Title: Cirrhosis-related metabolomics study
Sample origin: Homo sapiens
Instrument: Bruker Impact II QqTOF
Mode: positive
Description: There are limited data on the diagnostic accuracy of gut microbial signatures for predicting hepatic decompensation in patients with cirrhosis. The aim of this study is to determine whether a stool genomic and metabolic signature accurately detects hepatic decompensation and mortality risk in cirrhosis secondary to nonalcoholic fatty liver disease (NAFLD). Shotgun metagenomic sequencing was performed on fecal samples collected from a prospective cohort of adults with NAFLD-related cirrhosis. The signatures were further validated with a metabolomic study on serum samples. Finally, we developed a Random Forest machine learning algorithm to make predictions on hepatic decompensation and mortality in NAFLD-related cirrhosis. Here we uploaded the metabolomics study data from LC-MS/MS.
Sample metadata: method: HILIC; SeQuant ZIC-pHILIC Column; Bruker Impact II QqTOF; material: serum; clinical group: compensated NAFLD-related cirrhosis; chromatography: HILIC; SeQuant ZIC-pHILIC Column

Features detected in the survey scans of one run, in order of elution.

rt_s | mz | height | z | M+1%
1396 | 217.046 | 6.7e2 | - | -
1396 | 329.220 | 4.5e2 | - | -
1396 | 177.013 | 6.3e2 | - | -
1398 | 143.059 | 7.0e2 | - | -
1398 | 159.002 | 7.8e2 | - | -
1399 | 116.991 | 6.2e2 | - | -
1399 | 126.060 | 5.6e2 | - | -
1399 | 140.073 | 4.6e2 | - | -
1400 | 217.044 | 7.0e2 | - | -
1402 | 177.013 | 5.3e2 | - | -
1402 | 143.060 | 7.3e2 | - | -
1403 | 329.218 | 6.0e2 | - | -
1403 | 173.992 | 5.0e2 | - | -
1403 | 128.076 | 7.5e2 | - | -
1408 | 311.208 | 1.2e3 | - | -
1409 | 219.060 | 4.5e2 | - | -
1411 | 81.035 | 9.8e2 | - | -
1411 | 116.991 | 5.0e2 | - | -
1411 | 125.076 | 4.5e2 | - | -
1413 | 235.055 | 5.0e2 | - | -
1414 | 173.992 | 6.4e2 | - | -
1415 | 315.239 | 9.0e2 | - | -
1416 | 82.031 | 1.0e3 | - | -
1416 | 132.108 | 4.4e2 | - | -
1417 | 305.973 | 8.9e2 | - | -
1418 | 217.044 | 7.7e2 | - | -
1419 | 177.015 | 4.7e2 | - | -
1421 | 132.108 | 5.4e2 | - | -
1421 | 125.076 | 5.8e2 | - | -
1422 | 311.210 | 8.6e2 | - | -
1423 | 177.013 | 7.6e2 | - | -
1423 | 163.024 | 1.0e3 | - | -
1424 | 128.076 | 8.3e2 | - | -
1424 | 143.060 | 5.1e2 | - | -
1425 | 125.076 | 3.9e2 | - | -
1426 | 126.060 | 5.4e2 | - | -
1427 | 329.220 | 6.6e2 | - | -
1429 | 73.069 | 5.0e2 | - | -
1430 | 143.060 | 4.8e2 | - | -
1432 | 177.014 | 4.7e2 | - | -
1433 | 81.035 | 8.1e2 | - | -
1434 | 219.059 | 5.9e2 | - | -
1436 | 172.996 | 6.0e2 | - | -
1436 | 173.992 | 5.1e2 | - | -
1436 | 329.219 | 5.1e2 | - | -
1437 | 128.076 | 5.6e2 | - | -
1437 | 177.013 | 5.2e2 | - | -
1438 | 125.076 | 6.0e2 | - | -
1440 | 305.977 | 7.6e2 | - | -
1443 | 163.024 | 8.1e2 | - | -
1443 | 305.974 | 7.0e2 | - | -
1443 | 81.035 | 1.2e3 | - | -
1443 | 175.034 | 8.3e2 | - | -
1443 | 177.013 | 7.6e2 | - | -
1443 | 173.992 | 7.0e2 | - | -
1446 | 329.218 | 7.5e2 | - | -
1447 | 315.239 | 1.0e3 | - | -
1449 | 219.061 | 4.5e2 | - | -
1450 | 86.101 | 4.7e2 | - | -
1450 | 126.060 | 4.0e2 | - | -
1451 | 116.076 | 4.6e2 | - | -
1453 | 305.975 | 6.6e2 | - | -
1453 | 125.076 | 7.1e2 | - | -
1456 | 116.991 | 6.2e2 | - | -
1459 | 305.974 | 8.3e2 | - | -
1459 | 132.108 | 5.1e2 | - | -
1460 | 159.002 | 7.7e2 | - | -
1460 | 81.035 | 7.0e2 | - | -
1460 | 140.074 | 5.0e2 | - | -
1461 | 329.218 | 6.0e2 | - | -
1461 | 175.035 | 8.2e2 | - | -
1463 | 173.991 | 5.7e2 | - | -
1463 | 219.061 | 4.9e2 | - | -
1465 | 116.991 | 5.4e2 | - | -
1471 | 73.069 | 8.9e2 | - | -
1471 | 132.107 | 6.0e2 | - | -
1471 | 143.059 | 5.6e2 | - | -
1472 | 177.013 | 6.7e2 | - | -
1476 | 116.991 | 3.5e2 | - | -
1477 | 132.107 | 5.5e2 | - | -
1477 | 128.076 | 7.5e2 | - | -
1479 | 116.991 | 5.2e2 | - | -
1480 | 217.045 | 8.6e2 | - | -
1481 | 81.035 | 8.5e2 | - | -
1482 | 311.208 | 1.2e3 | - | -
1483 | 173.992 | 7.3e2 | - | -
1484 | 73.069 | 5.3e2 | - | -
1484 | 126.060 | 5.1e2 | - | -
1485 | 305.974 | 6.1e2 | - | -
1486 | 329.217 | 6.0e2 | - | -
1487 | 173.992 | 5.7e2 | - | -
1488 | 172.995 | 5.2e2 | - | -
1489 | 116.991 | 5.3e2 | - | -
1491 | 159.002 | 8.2e2 | - | -
1491 | 163.023 | 5.6e2 | - | -
1492 | 73.069 | 7.1e2 | - | -
1493 | 126.060 | 4.4e2 | - | -
1496 | 143.061 | 2.6e3 | - | -
1496 | 163.024 | 2.4e3 | - | -
1496 | 159.003 | 2.4e3 | - | -
1496 | 175.033 | 2.1e3 | - | -
1496 | 177.013 | 1.8e3 | - | -
1496 | 172.995 | 1.5e3 | - | -
1496 | 217.045 | 1.5e3 | - | -
1496 | 173.991 | 1.4e3 | - | -
1496 | 82.031 | 1.3e3 | - | -
1496 | 219.061 | 1.0e3 | - | -
1496 | 235.057 | 6.0e2 | - | -
1500 | 125.076 | 8.1e2 | - | -
1502 | 116.990 | 5.6e2 | - | -
1502 | 329.220 | 5.1e2 | - | -
1502 | 305.972 | 6.6e2 | - | -
1508 | 163.024 | 6.1e2 | - | -
1508 | 329.217 | 5.8e2 | - | -
1509 | 73.069 | 7.0e2 | - | -
1510 | 217.044 | 9.3e2 | - | -
1510 | 177.014 | 4.6e2 | - | -
1514 | 195.025 | 5.8e2 | - | -
1515 | 163.024 | 7.1e2 | - | -
1515 | 175.034 | 7.8e2 | - | -
1515 | 116.991 | 4.5e2 | - | -
1516 | 73.069 | 4.2e2 | - | -
1516 | 219.060 | 5.9e2 | - | -
1516 | 125.076 | 7.5e2 | - | -
1516 | 305.975 | 6.3e2 | - | -
1522 | 203.082 | 5.8e2 | - | -
1523 | 128.076 | 5.1e2 | - | -
1524 | 305.973 | 5.9e2 | - | -
1524 | 132.107 | 4.6e2 | - | -
1526 | 329.217 | 6.2e2 | - | -
1528 | 173.992 | 5.8e2 | - | -
1528 | 126.060 | 4.8e2 | - | -
1531 | 175.034 | 6.5e2 | - | -
1531 | 177.013 | 6.5e2 | - | -
1532 | 329.219 | 7.1e2 | - | -
1534 | 128.076 | 6.5e2 | - | -
1534 | 203.082 | 5.5e2 | - | -
1535 | 221.093 | 4.9e2 | - | -
1535 | 163.024 | 6.0e2 | - | -
1535 | 132.107 | 6.3e2 | - | -
1536 | 305.973 | 7.7e2 | - | -
1538 | 73.068 | 4.9e2 | - | -
1538 | 116.991 | 6.8e2 | - | -
1539 | 173.991 | 8.1e2 | - | -
1541 | 177.014 | 6.3e2 | - | -
1542 | 205.072 | 4.6e2 | - | -
1542 | 163.024 | 6.5e2 | - | -
1544 | 329.218 | 6.0e2 | - | -
1544 | 172.995 | 5.0e2 | - | -
1545 | 217.045 | 8.2e2 | - | -
1545 | 159.056 | 5.0e2 | - | -
1546 | 177.011 | 3.7e2 | - | -
1547 | 159.003 | 8.2e2 | - | -
1548 | 81.035 | 8.9e2 | - | -
1550 | 125.076 | 6.8e2 | - | -
1550 | 145.055 | 4.4e2 | - | -
1553 | 203.083 | 6.7e2 | - | -
1553 | 73.069 | 4.4e2 | - | -
1554 | 104.997 | 8.5e2 | - | -
1554 | 116.991 | 6.2e2 | - | -
1554 | 173.991 | 6.0e2 | - | -
1554 | 82.030 | 6.8e2 | - | -
1554 | 221.093 | 5.7e2 | - | -
1554 | 305.974 | 4.3e2 | - | -
1555 | 329.219 | 5.9e2 | - | -
1557 | 315.239 | 1.1e3 | - | -
1559 | 205.074 | 3.2e2 | - | -
1560 | 311.208 | 1.4e3 | - | -
1561 | 128.076 | 7.1e2 | - | -
1562 | 125.076 | 6.0e2 | - | -
1562 | 73.069 | 4.7e2 | - | -
1563 | 116.077 | 4.1e2 | - | -
1563 | 201.067 | 4.9e2 | - | -
1564 | 172.996 | 9.4e2 | - | -
1564 | 132.107 | 6.6e2 | - | -
1565 | 128.076 | 6.3e2 | - | -
1566 | 163.024 | 4.9e2 | - | -
1566 | 221.094 | 7.9e2 | - | -
1570 | 172.996 | 5.0e2 | - | -
1572 | 125.075 | 6.5e2 | - | -
1572 | 128.076 | 6.3e2 | - | -
1573 | 203.082 | 7.3e2 | - | -
1574 | 132.107 | 4.1e2 | - | -
1576 | 73.068 | 5.9e2 | - | -
1577 | 329.218 | 4.5e2 | - | -
1578 | 125.076 | 6.4e2 | - | -
1578 | 201.067 | 6.0e2 | - | -
1579 | 175.034 | 8.5e2 | - | -
1580 | 162.040 | 4.9e2 | - | -
1581 | 126.060 | 6.2e2 | - | -
1582 | 132.107 | 6.3e2 | - | -
1583 | 173.991 | 8.5e2 | - | -
1583 | 177.013 | 4.6e2 | - | -
1584 | 235.056 | 5.1e2 | - | -
1585 | 159.002 | 7.3e2 | - | -
1585 | 82.030 | 8.1e2 | - | -
1585 | 219.060 | 5.2e2 | - | -
1586 | 116.991 | 6.1e2 | - | -
1586 | 329.218 | 4.9e2 | - | -
1586 | 219.077 | 4.3e2 | - | -
